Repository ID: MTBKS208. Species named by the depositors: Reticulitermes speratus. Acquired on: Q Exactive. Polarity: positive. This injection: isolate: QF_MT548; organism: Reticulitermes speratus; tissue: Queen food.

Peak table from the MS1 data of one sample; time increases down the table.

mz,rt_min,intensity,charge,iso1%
451.2123,16.39,3.5e4,-,-
483.3008,16.39,2.5e4,-,-
430.3893,16.42,8.5e4,1,35
304.3038,16.42,7.1e4,-,-
223.1692,16.45,2.3e4,-,-
285.1540,16.51,2.9e4,-,-
238.0499,16.53,2.3e4,-,-
347.9460,16.57,8.4e4,-,-
304.1780,16.57,4.6e4,-,-
304.3131,16.57,3.5e4,-,-
304.2977,16.57,3.1e4,-,-
444.4050,16.57,2.3e4,-,-
356.3527,16.59,1.0e5,-,-
354.3365,16.59,5.9e4,-,-
468.3046,16.59,5.6e4,-,-
581.2206,16.59,4.3e4,-,-
273.2211,16.59,3.8e4,-,-
650.4400,16.59,3.1e4,-,-
533.3412,16.59,2.9e4,-,-
379.2490,16.59,2.7e4,-,-
346.0320,16.59,2.6e4,-,-
452.3221,16.59,2.6e4,-,-
489.8165,16.62,8.2e4,-,-
655.3932,16.62,7.5e4,-,-
778.2584,16.62,6.9e4,-,-
678.3332,16.62,5.9e4,-,-
805.2183,16.62,5.5e4,-,-
781.3168,16.62,4.0e4,-,-
251.1644,16.62,2.3e4,-,-
581.2449,16.65,8.6e4,1,42
743.2506,16.65,8.4e4,-,-
982.9459,16.65,5.8e4,2,119
698.2579,16.65,5.7e4,1,47
401.2619,16.65,4.3e4,-,-
760.5770,16.65,3.9e4,-,-
511.8294,16.65,3.6e4,-,-
304.2628,16.68,1.3e5,-,-
682.3624,16.68,5.6e4,-,-
423.7767,16.68,3.2e4,-,-
365.2287,16.68,2.5e4,-,-
443.2692,16.72,3.4e4,-,-
716.5522,16.78,3.8e4,-,-
353.3416,16.81,3.2e4,-,-
404.8165,16.89,1.1e5,-,-
371.8505,16.89,9.3e4,-,-
326.9201,16.89,8.4e4,-,-
398.8113,16.89,7.5e4,-,-
369.9284,16.89,5.3e4,-,-
318.8868,16.89,4.9e4,-,-
346.9385,16.89,3.9e4,-,-
466.7994,16.89,3.7e4,-,-
314.8503,16.89,3.7e4,-,-
336.9092,16.89,3.5e4,-,-
458.8734,16.89,3.5e4,-,-
360.9545,16.89,2.3e4,-,-
314.3414,16.92,5.8e4,-,-
304.2819,16.92,3.2e4,-,-
672.5261,16.95,4.8e4,-,-
366.8648,16.97,2.6e4,-,-
392.9938,17.00,1.3e5,-,-
373.9629,17.00,1.3e5,-,-
350.9468,17.00,1.1e5,-,-
359.9936,17.00,9.7e4,-,-
364.9865,17.00,8.3e4,-,-
334.9596,17.00,7.8e4,-,-
331.9155,17.00,7.1e4,-,-
354.9318,17.00,6.1e4,-,-
364.9619,17.00,5.8e4,-,-
256.2633,17.00,5.1e4,-,-
342.9672,17.00,5.0e4,-,-
533.8431,17.00,4.8e4,-,-
314.9434,17.00,4.2e4,-,-
270.2793,17.00,3.6e4,-,-
406.8170,17.00,3.3e4,-,-
492.7501,17.00,3.1e4,-,-
225.1485,17.00,2.3e4,-,-
628.4993,17.15,4.5e4,1,43
305.2688,17.15,2.4e4,-,-
287.2004,17.20,2.4e4,-,-
355.8765,17.25,1.3e5,-,-
347.9461,17.25,1.3e5,-,-
287.8886,17.25,1.2e5,-,-
404.8163,17.25,9.2e4,-,-
304.1909,17.25,6.9e4,-,-
326.9201,17.25,5.8e4,-,-
318.9434,17.25,5.5e4,-,-
305.8986,17.25,4.2e4,-,-
499.7657,17.25,3.3e4,-,-
360.9545,17.25,2.7e4,-,-
373.8507,17.25,2.4e4,-,-
533.3412,17.28,3.2e4,-,-
352.8159,17.28,3.1e4,-,-
312.3625,17.31,4.1e4,-,-
327.9188,17.31,3.4e4,-,-
336.9309,17.33,1.3e5,-,-
392.9938,17.33,9.9e4,-,-
336.9668,17.33,9.1e4,-,-
584.4736,17.33,8.4e4,1,31
354.9318,17.33,7.1e4,-,-
331.9154,17.33,5.8e4,-,-
320.9443,17.33,5.7e4,-,-
226.0121,17.33,5.2e4,-,-
259.0706,17.33,5.0e4,-,-
406.8169,17.33,3.5e4,-,-
233.0710,17.33,3.4e4,-,-
348.9499,17.33,3.0e4,-,-
245.0432,17.33,2.9e4,-,-
228.0074,17.33,2.8e4,-,-
281.0998,17.33,2.7e4,-,-
446.2912,17.33,2.6e4,-,-
452.3949,17.33,2.4e4,-,-
257.0898,17.33,2.4e4,-,-
423.7769,17.37,2.6e4,-,-
359.9935,17.40,6.7e4,-,-
354.3364,17.43,6.9e4,-,-
228.9785,17.47,2.3e4,-,-
763.2188,17.50,2.5e4,-,-
304.1967,17.52,6.2e4,-,-
540.4474,17.55,9.3e4,1,33
256.2632,17.55,3.7e4,-,-
554.1764,17.63,1.4e5,1,41
326.9200,17.63,8.7e4,-,-
371.8501,17.63,8.3e4,-,-
398.8114,17.63,7.4e4,-,-
369.9285,17.63,6.9e4,-,-
315.9959,17.63,5.8e4,-,-
224.0117,17.63,5.6e4,-,-
382.8382,17.63,5.5e4,-,-
318.8868,17.63,5.4e4,-,-
466.7995,17.63,4.0e4,-,-
450.8261,17.63,3.6e4,-,-
360.9546,17.63,3.6e4,-,-
317.9851,17.63,3.0e4,-,-
501.8078,17.63,2.8e4,-,-
472.8045,17.63,2.4e4,-,-
233.1900,17.66,4.3e4,-,-
515.7400,17.66,2.5e4,-,-
304.3058,17.73,6.5e4,-,-
490.3180,17.73,2.5e4,-,-
496.4210,17.75,9.3e4,1,29
354.3364,17.78,9.9e4,-,-
336.3264,17.78,4.4e4,-,-
304.3140,17.78,3.4e4,-,-
270.2793,17.89,4.4e4,-,-
304.1921,17.91,6.2e4,-,-
304.3000,17.94,6.2e4,1,18
452.3947,17.98,8.8e4,1,24
357.9273,17.98,2.5e4,-,-
233.1899,18.06,2.9e4,-,-
304.2818,18.06,2.7e4,-,-
404.8167,18.12,1.1e5,-,-
398.8116,18.12,8.9e4,-,-
371.8501,18.12,8.8e4,-,-
326.9200,18.12,6.4e4,-,-
318.9432,18.12,5.7e4,-,-
369.9285,18.12,5.6e4,-,-
305.8987,18.12,5.1e4,-,-
342.9673,18.12,5.0e4,-,-
524.3713,18.12,3.6e4,-,-
351.0050,18.12,2.3e4,-,-
305.2325,18.16,3.2e4,-,-
304.1871,18.19,6.4e4,-,-
304.3033,18.19,6.3e4,-,-
408.3684,18.22,6.0e4,-,-
366.8648,18.29,2.4e4,-,-
357.2360,18.32,2.6e4,-,-
304.2629,18.42,1.0e5,1,24
364.3422,18.53,3.1e4,-,-
304.3078,18.58,5.5e4,-,-
354.4096,18.61,5.7e4,-,-
482.3244,18.64,2.8e4,-,-
413.2664,18.64,2.3e4,-,-
304.1984,18.67,4.4e4,-,-
304.2821,18.67,2.7e4,-,-
268.8546,18.70,1.0e5,-,-
243.0429,18.70,1.0e5,-,-
371.8503,18.70,9.9e4,-,-
326.9201,18.70,9.4e4,-,-
358.9953,18.70,8.9e4,-,-
252.8812,18.70,8.6e4,-,-
336.8427,18.70,7.8e4,-,-
339.9038,18.70,7.4e4,-,-
398.8114,18.70,7.2e4,-,-
361.9934,18.70,7.0e4,-,-
305.8988,18.70,6.3e4,-,-
342.9674,18.70,6.0e4,-,-
236.9078,18.70,5.7e4,-,-
466.7999,18.70,5.3e4,-,-
318.9433,18.70,5.2e4,-,-
369.9284,18.70,5.2e4,-,-
387.9516,18.70,4.7e4,-,-
318.8870,18.70,4.3e4,-,-
327.9187,18.70,4.2e4,-,-
315.9958,18.70,4.1e4,-,-
482.7730,18.70,4.0e4,-,-
327.3252,18.70,3.6e4,-,-
332.9106,18.70,3.6e4,-,-
247.9433,18.70,3.5e4,-,-
330.8231,18.70,3.2e4,-,-
499.7658,18.70,3.1e4,-,-
346.9385,18.70,3.1e4,-,-
373.8508,18.70,3.0e4,-,-
388.8435,18.70,3.0e4,-,-
515.7399,18.70,2.9e4,-,-
369.8081,18.70,2.8e4,-,-
314.8500,18.73,3.5e4,-,-
304.3101,18.79,7.4e4,-,-
393.2061,18.79,4.0e4,-,-
338.8418,18.79,3.7e4,-,-
441.8883,18.84,2.5e4,-,-
305.2687,18.90,2.5e4,-,-
614.4630,18.93,4.2e4,-,-
635.3918,18.93,2.8e4,-,-
347.9462,18.96,1.2e5,-,-
287.8886,18.96,1.2e5,-,-
355.8765,18.96,1.1e5,-,-
398.8116,18.96,8.0e4,-,-
404.8166,18.96,7.4e4,-,-
371.8504,18.96,6.2e4,-,-
326.9201,18.96,4.9e4,-,-
349.9472,18.96,3.7e4,-,-
332.9106,18.96,3.5e4,-,-
597.4013,18.96,2.5e4,-,-
452.3222,19.02,2.9e4,-,-
311.9299,19.04,8.6e4,-,-
295.9566,19.04,6.0e4,-,-
368.4249,19.04,4.5e4,-,-
304.3137,19.04,2.6e4,-,-
601.4394,19.04,2.3e4,-,-
226.1591,19.08,2.3e4,-,-
304.1994,19.12,3.1e4,-,-
625.2374,19.15,2.4e4,-,-
304.2819,19.17,3.2e4,-,-
293.8840,19.17,2.5e4,-,-
308.2941,19.21,1.3e5,1,18
305.2324,19.21,3.1e4,-,-
287.8884,19.23,6.5e4,-,-
350.9467,19.28,1.2e5,-,-
392.9936,19.28,1.1e5,-,-
373.9628,19.28,1.1e5,-,-
359.9935,19.28,1.0e5,-,-
327.9189,19.28,8.7e4,-,-
364.9865,19.28,7.7e4,-,-
404.8167,19.28,7.0e4,-,-
331.9153,19.28,6.0e4,-,-
329.9182,19.28,5.9e4,-,-
468.4415,19.28,5.7e4,-,-
342.9675,19.28,5.0e4,-,-
364.9622,19.28,4.6e4,-,-
533.8430,19.28,4.4e4,-,-
304.2769,19.28,3.9e4,-,-
422.8037,19.28,3.7e4,-,-
490.3179,19.28,3.6e4,-,-
348.9503,19.28,3.6e4,-,-
287.2083,19.28,3.5e4,-,-
311.9456,19.28,3.2e4,-,-
404.1591,19.30,3.7e4,-,-
550.2178,19.30,2.7e4,-,-
509.2893,19.33,2.4e4,-,-
507.2889,19.37,7.8e4,-,-
431.2534,19.37,6.4e4,-,-
447.2279,19.37,3.9e4,-,-
415.2793,19.37,3.6e4,-,-
544.3428,19.37,3.1e4,-,-
531.1790,19.37,2.6e4,-,-
305.2688,19.40,2.4e4,-,-
304.2924,19.50,2.9e4,-,-
256.2272,19.50,2.4e4,-,-
626.4632,19.58,7.7e4,1,54
647.3926,19.58,4.0e4,-,-
320.8685,19.60,9.5e4,-,-
327.9041,19.60,6.4e4,-,-
304.1931,19.60,5.8e4,-,-
343.1647,19.60,2.8e4,-,-
379.9179,19.60,2.4e4,-,-
513.3871,19.60,2.3e4,-,-
355.3208,19.65,3.9e4,-,-
304.8941,19.68,5.6e4,-,-
372.3475,19.68,3.6e4,-,-
397.3678,19.68,2.9e4,-,-
384.8382,19.68,2.6e4,-,-
386.3264,19.72,3.4e4,-,-
408.3087,19.74,8.2e4,1,27
244.1908,19.77,7.1e4,-,-
226.1802,19.77,5.2e4,-,-
271.2267,19.77,4.8e4,-,-
266.1518,19.77,3.3e4,-,-
347.9460,19.79,6.8e4,-,-
287.8884,19.79,5.8e4,-,-
371.8504,19.79,4.4e4,-,-
250.1780,19.79,2.7e4,-,-
414.7856,19.79,2.5e4,-,-
397.8142,19.79,2.4e4,-,-
369.9285,19.79,2.3e4,-,-
304.2000,19.82,3.6e4,-,-
464.1262,19.84,8.9e4,1,38
304.2992,19.84,4.5e4,-,-
322.8679,19.84,3.9e4,-,-
242.9255,19.84,2.7e4,-,-
286.2095,19.84,2.3e4,-,-
304.3059,19.86,6.5e4,-,-
354.3365,19.86,2.9e4,-,-
447.0996,19.86,2.5e4,-,-
304.1893,19.90,4.9e4,-,-
287.2083,19.90,2.7e4,-,-
304.2820,19.92,2.5e4,-,-
308.2942,19.94,2.3e4,-,-
381.8403,20.00,2.6e4,-,-
274.8731,20.00,2.6e4,-,-
427.3784,20.00,2.3e4,-,-
444.4048,20.02,3.0e4,-,-
304.2924,20.05,3.8e4,-,-
305.2325,20.08,3.3e4,-,-
258.8995,20.10,3.7e4,-,-
305.2687,20.12,2.6e4,-,-
304.1898,20.14,6.4e4,-,-
220.9346,20.14,3.2e4,-,-
304.3112,20.18,6.6e4,-,-
404.8300,20.18,3.5e4,-,-
400.8118,20.18,3.4e4,-,-
305.8989,20.18,3.1e4,-,-
332.9110,20.18,3.1e4,-,-
388.8564,20.18,3.0e4,-,-
422.3033,20.18,2.7e4,-,-
369.9284,20.18,2.7e4,-,-
341.2684,20.18,2.7e4,-,-
482.7735,20.18,2.7e4,-,-
346.9385,20.18,2.5e4,-,-
373.8507,20.18,2.4e4,-,-
304.1984,20.23,6.3e4,-,-
675.2614,20.26,3.0e4,-,-
413.3779,20.31,5.4e4,-,-
305.2687,20.31,2.7e4,-,-
485.2618,20.40,8.1e4,1,34
501.2363,20.40,7.5e4,-,-
496.3677,20.40,6.2e4,-,-
436.3100,20.40,5.6e4,-,-
493.2866,20.40,4.8e4,-,-
480.3903,20.40,4.6e4,-,-
469.2875,20.40,3.7e4,-,-
565.2053,20.40,3.4e4,-,-
811.5588,20.40,2.8e4,-,-
506.2821,20.40,2.3e4,-,-
766.5773,20.43,1.4e5,-,-
357.3363,20.43,1.3e5,-,-
773.6028,20.43,9.6e4,1,57
482.3158,20.43,7.5e4,-,-
751.6125,20.43,7.0e4,-,-
512.3166,20.43,6.7e4,1,31
338.3420,20.43,5.9e4,-,-
501.3463,20.43,5.8e4,1,30
494.2081,20.43,5.7e4,-,-
356.2791,20.43,5.7e4,-,-
497.3043,20.43,5.4e4,-,-
538.2932,20.43,5.3e4,1,42
757.6304,20.43,5.3e4,-,-
471.3133,20.43,4.7e4,-,-
804.5345,20.43,4.7e4,-,-
304.2768,20.43,4.4e4,-,-
455.3407,20.43,4.4e4,-,-
788.5602,20.43,4.1e4,-,-
485.1879,20.43,3.8e4,-,-
451.2865,20.43,3.7e4,-,-
638.2179,20.43,3.4e4,-,-
499.4209,20.43,2.9e4,-,-
321.3150,20.43,2.9e4,-,-
629.2797,20.43,2.9e4,-,-
737.6246,20.43,2.9e4,-,-
523.3287,20.43,2.6e4,-,-
492.3007,20.43,2.6e4,-,-
441.2892,20.43,2.5e4,-,-
411.2510,20.43,2.4e4,-,-
546.2228,20.43,2.4e4,-,-
509.3375,20.43,2.4e4,-,-
477.3363,20.43,2.3e4,-,-
384.3471,20.47,1.1e5,1,27
457.1583,20.47,9.9e4,-,-
547.2309,20.47,9.7e4,-,-
611.2564,20.47,7.6e4,1,47
463.2688,20.47,7.1e4,1,38
579.1788,20.47,6.2e4,-,-
562.1957,20.47,5.4e4,-,-
488.2591,20.47,5.4e4,-,-
625.1744,20.47,5.0e4,-,-
631.1930,20.47,3.9e4,-,-
600.2141,20.47,3.7e4,-,-
578.1714,20.47,3.7e4,-,-
609.1993,20.47,3.4e4,-,-
554.2673,20.47,2.9e4,-,-
582.2404,20.47,2.8e4,-,-
456.2779,20.47,2.7e4,-,-
524.2416,20.47,2.3e4,-,-
239.1278,20.47,2.3e4,-,-
304.1960,20.51,6.6e4,-,-
647.1651,20.51,2.9e4,-,-
374.3264,20.54,6.7e4,-,-
382.8380,20.59,5.1e4,-,-
369.9284,20.59,3.7e4,-,-
315.9961,20.59,3.6e4,-,-
305.8990,20.59,3.3e4,-,-
